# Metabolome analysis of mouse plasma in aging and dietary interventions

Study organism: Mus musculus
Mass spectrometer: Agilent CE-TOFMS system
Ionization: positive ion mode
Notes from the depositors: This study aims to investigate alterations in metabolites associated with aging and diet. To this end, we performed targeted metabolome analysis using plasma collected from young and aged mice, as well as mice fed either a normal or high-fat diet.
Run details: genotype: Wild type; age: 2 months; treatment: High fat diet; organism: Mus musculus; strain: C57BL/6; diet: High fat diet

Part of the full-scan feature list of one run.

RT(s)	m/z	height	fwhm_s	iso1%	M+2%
1354	129.029	8.2e3	6	-	-
1354	297.246	2.9e3	9	-	-
1355	135.024	3.5e3	5	-	-
1356	425.213	6.5e3	21	-	-
1356	66.465	5.4e3	7	-	-
1356	182.038	2.8e3	5	-	-
1356	67.380	2.4e3	5	-	-
1357	66.230	8.3e3	5	-	-
1357	197.224	2.4e3	7	-	-
1359	66.729	3.9e3	5	-	-
1361	97.172	3.8e3	135	-	-
1361	201.112	2.6e3	55	-	-
1361	135.028	3.8e3	31	-	-
1362	66.610	4.6e3	7	-	-
1362	67.200	3.2e3	4	-	-
1363	377.330	3.2e3	133	-	-
1363	83.149	2.7e3	45	-	-
1364	267.229	2.5e3	12	-	-
1365	67.162	3.8e3	11	-	-
1365	67.314	2.6e3	7	-	-
1365	93.050	3.9e3	21	-	-
1365	67.025	3.2e3	5	-	-
1365	64.020	2.7e3	12	-	-
1366	197.224	2.3e3	17	-	-
1367	164.985	3.1e3	11	-	-
1367	182.033	2.9e3	14	-	-
1367	165.014	2.9e3	11	-	-
1367	87.079	2.8e3	120	-	-
1367	68.018	4.0e3	8	-	-
1368	66.348	6.5e3	7	-	-
1368	251.079	2.3e3	8	-	-
1369	66.230	7.9e3	6	-	-
1369	68.997	5.8e3	129	-	-
1369	182.038	2.6e3	8	-	-
1371	69.000	4.9e3	5	-	-
1371	66.559	4.8e3	7	-	-
1371	64.980	2.6e3	5	-	-
1373	66.521	5.1e3	5	-	-
1373	162.996	4.1e3	8	-	-
1373	107.069	3.8e3	29	-	-
1375	65.996	8.8e3	5	-	-
1375	165.059	7.6e3	5	-	-
1375	153.031	7.4e3	11	-	-
1375	68.021	3.9e3	12	-	-
1376	134.997	7.8e3	303	-	-
1376	153.007	7.7e3	508	-	-
1376	116.991	7.6e3	5	-	-
1376	153.035	7.6e3	26	-	-
1376	219.055	5.9e3	907	-	-
1376	135.024	4.3e3	11	-	-
1376	84.959	3.8e3	27	-	-
1376	64.016	3.2e3	15	-	-
1377	66.230	8.0e3	8	-	-
1377	66.352	6.1e3	5	-	-
1379	267.228	2.4e3	14	-	-
1379	64.942	2.2e3	5	-	-
1379	197.229	2.4e3	12	-	-
1381	67.408	2.5e3	6	-	-
1383	66.319	6.6e3	9	-	-
1383	93.050	3.9e3	18	-	-
1383	66.296	7.0e3	5	-	-
1383	100.076	3.5e3	947	-	-
1383	51.105	2.3e3	28	-	-
1384	64.019	3.0e3	20	-	-
1385	83.149	2.5e3	21	-	-
1386	165.063	6.7e3	22	-	-
1386	135.028	3.6e3	7	-	-
1387	457.353	3.2e3	39	-	-
1389	66.029	8.8e3	5	-	-
1391	182.033	3.2e3	29	-	-
1391	457.347	2.7e3	7	-	-
1393	164.985	2.3e3	37	-	-
1393	101.013	2.3e3	10	-	-
1393	135.024	3.8e3	8	-	-
1393	165.015	2.6e3	37	-	-
1395	68.016	4.3e3	4	-	-
1395	64.849	2.3e3	5	-	-
1397	197.224	2.3e3	11	-	-
1397	66.315	6.9e3	6	-	-
1397	107.069	3.9e3	32	-	-
1398	297.239	2.8e3	25	-	-
1398	267.229	2.7e3	13	-	-
1399	425.213	6.8e3	59	-	-
1399	93.053	3.6e3	8	-	-
1400	65.987	9.1e3	12	-	-
1401	64.016	2.9e3	13	-	-
1401	64.863	2.3e3	5	-	-
1401	65.963	9.1e3	5	-	-
1401	66.324	6.7e3	4	-	-
1402	162.995	4.5e3	8	-	-
1402	66.677	4.3e3	5	-	-
1403	68.019	4.2e3	21	-	-
1404	116.986	4.8e3	39	-	-
1404	64.975	2.7e3	8	-	-
1405	153.035	7.0e3	9	-	-
1405	67.389	2.4e3	6	-	-
1406	197.224	2.3e3	7	-	-
1407	122.059	2.3e3	251	-	-
1407	66.230	8.4e3	21	-	-
1407	251.073	2.8e3	77	-	-
1408	153.031	7.0e3	23	-	-
1408	165.059	6.2e3	8	-	-
1408	64.980	3.1e3	5	-	-
1408	68.077	2.7e3	9	-	-
1409	67.257	2.8e3	5	-	-
1409	197.229	2.4e3	49	-	-
1409	67.370	2.3e3	5	-	-
1411	97.172	7.8e3	76	-	-
1411	297.239	2.9e3	12	-	-
1411	83.149	2.8e3	36	-	-
1411	129.033	7.9e3	6	-	-
1411	66.728	4.0e3	7	-	-
1411	93.053	3.1e3	5	-	-
1412	66.587	4.7e3	6	-	-
1412	93.050	3.6e3	17	-	-
1413	67.021	3.1e3	11	-	-
1413	162.991	5.5e3	31	-	-
1414	153.035	6.8e3	5	-	-
1414	135.028	3.6e3	21	-	-
1414	117.008	2.8e3	18	-	-
1415	66.366	6.5e3	5	-	-
1417	84.077	2.3e3	51	-	-
1418	66.676	4.4e3	7	-	-
1419	64.016	2.9e3	7	-	-
1419	64.980	2.9e3	6	-	-
1419	267.228	2.6e3	17	-	-
1420	66.338	6.6e3	5	-	-
1420	66.719	4.1e3	4	-	-
1421	66.644	4.6e3	7	-	-
1421	67.446	2.4e3	7	-	-
1422	67.200	3.0e3	6	-	-
1423	66.446	5.5e3	6	-	-
1425	165.063	6.9e3	24	-	-
1425	67.361	2.5e3	5	-	-
1425	66.399	5.7e3	4	-	-
1425	182.033	3.3e3	78	-	-
1425	161.054	3.0e3	5	-	-
1425	87.081	2.6e3	11	-	-
1427	93.053	3.3e3	8	-	-
1427	203.078	3.0e3	217	-	-
1428	201.112	2.4e3	41	-	-
1429	116.996	5.5e3	9	-	-
1429	135.024	3.4e3	4	-	-
1429	67.276	2.9e3	5	-	-
1430	66.409	5.8e3	9	-	-
1430	107.069	4.1e3	7	-	-
1431	153.035	6.9e3	13	-	-
1431	67.195	3.3e3	5	-	-
1432	457.353	3.0e3	59	-	-
1432	87.080	2.4e3	10	-	-
1433	66.371	6.2e3	6	-	-
1433	84.962	2.7e3	41	-	-
1433	165.015	2.7e3	33	-	-
1433	297.245	2.3e3	5	-	-
1434	153.031	6.9e3	12	-	-
1434	135.024	3.6e3	4	-	-
1435	68.020	4.0e3	9	-	-
1437	64.975	2.6e3	5	-	-
1438	165.063	6.3e3	6	-	-
1438	64.895	2.3e3	9	-	-
1439	116.986	5.2e3	10	-	-
1439	66.700	4.0e3	5	-	-
1439	67.356	2.6e3	5	-	-
1439	68.076	2.4e3	5	-	-
1439	153.035	6.9e3	28	-	-
1440	64.016	2.6e3	4	-	-
1440	251.073	2.5e3	12	-	-
1441	164.985	2.5e3	33	-	-
1441	64.872	2.3e3	6	-	-
1441	116.997	4.8e3	7	-	-
1443	129.029	9.1e3	55	-	-
1443	107.073	4.0e3	29	-	-
1443	425.213	6.4e3	7	-	-
1444	66.808	3.7e3	8	-	-
1444	66.926	3.4e3	7	-	-
1444	64.019	2.5e3	11	-	-
1445	137.032	2.3e3	7	-	-
1446	67.531	2.3e3	4	-	-
1447	165.059	7.2e3	5	-	-
1447	66.248	8.2e3	7	-	-
1449	87.080	2.7e3	12	-	-
1449	64.016	2.6e3	7	-	-
1449	66.456	5.6e3	4	-	-
1449	68.997	5.1e3	4	-	-
1450	425.220	7.0e3	9	-	-
1450	267.228	2.3e3	12	-	-
1451	68.018	4.2e3	18	-	-
1451	66.992	3.1e3	9	-	-
1451	457.346	2.5e3	8	-	-
1451	67.214	2.9e3	5	-	-
1452	116.986	4.4e3	5	-	-
1452	93.053	3.8e3	17	-	-
1453	116.996	5.3e3	5	-	-
1453	369.302	4.7e3	172	-	-
1453	135.024	4.0e3	19	-	-
1454	97.212	2.5e3	7	-	-
1454	251.079	2.4e3	10	-	-
1454	51.105	2.3e3	43	-	-
1455	93.050	4.0e3	65	-	-
1455	201.117	2.2e3	4	-	-
